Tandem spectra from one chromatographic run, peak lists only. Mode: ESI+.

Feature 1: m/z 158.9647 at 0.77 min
peak_mz: [89.939,95.978,100.076,113.964,118.940,128.955,137.047,141.959,146.964,158.963]
ab: [33.7,37.2,34.4,29.8,39.7,52.8,42.9,34.7,100.0,69.1]

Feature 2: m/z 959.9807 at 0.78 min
peak_mz: [273.123,486.776,513.929,619.006,734.814,738.345,811.196,825.061,958.005,959.983]
ab: [20.3,17.3,21.4,18.1,25.1,32.5,23.6,16.6,17.7,100.0]

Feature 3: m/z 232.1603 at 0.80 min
peak_mz: [85.036,132.101,146.962,161.012,170.060,173.087,181.061,188.064]
ab: [67.2,52.0,100.0,36.3,55.6,68.4,48.0,33.3]

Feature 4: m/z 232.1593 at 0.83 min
peak_mz: [85.032,86.033,100.078,130.087,143.943,162.972,174.081,186.118,188.077,190.963]
ab: [100.0,45.6,66.1,40.0,29.7,40.0,36.9,49.7,35.4,50.3]

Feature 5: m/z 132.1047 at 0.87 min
peak_mz: [86.097,113.965,132.105]
ab: [29.3,24.5,100.0]

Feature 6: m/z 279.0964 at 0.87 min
peak_mz: [111.085,162.000,163.069,183.060,203.043,209.090,233.999,248.295,251.109,277.073]
ab: [62.9,54.1,74.2,71.0,82.3,47.6,79.0,32.3,100.0,59.7]

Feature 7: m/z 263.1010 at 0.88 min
peak_mz: [132.089,169.089,188.076,190.048,196.040,196.976,205.036,231.057]
ab: [66.3,75.5,71.4,59.1,63.2,68.3,50.0,100.0]

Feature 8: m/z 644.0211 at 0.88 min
peak_mz: [218.963,249.055,300.927,316.981,331.112,409.394,419.959,457.926,512.345,637.182]
ab: [53.3,100.0,47.5,60.0,70.8,45.0,50.0,50.0,38.3,40.0]

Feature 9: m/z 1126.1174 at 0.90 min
peak_mz: [188.072,189.076,205.098,205.143,206.097,207.098,213.067,922.002,923.009,943.984]
ab: [79.3,8.5,100.0,4.2,9.8,4.9,4.7,40.3,11.1,6.7]

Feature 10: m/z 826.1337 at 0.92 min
peak_mz: [188.072,205.097,352.947,477.995,540.012,622.028,623.033,624.027]
ab: [25.9,27.8,4.2,4.0,6.1,100.0,16.7,4.1]

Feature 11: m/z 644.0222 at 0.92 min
peak_mz: [205.099,227.082,230.996,250.067,257.975,279.033,439.065,454.157,461.944,569.107]
ab: [100.0,56.2,52.9,65.3,46.3,57.8,62.0,52.9,74.4,41.3]

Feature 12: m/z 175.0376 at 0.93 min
peak_mz: [129.111,130.067,159.051,169.950,175.036]
ab: [22.9,15.2,21.3,17.6,100.0]

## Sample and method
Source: Homo sapiens
MS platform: maXis
Preparation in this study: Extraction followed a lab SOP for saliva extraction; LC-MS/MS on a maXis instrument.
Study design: Cultures of human cells and their media were analysed by LC-MS on a maXis instrument.
This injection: method: maXis; material: cell culture
Title: Human cell cultures
Repository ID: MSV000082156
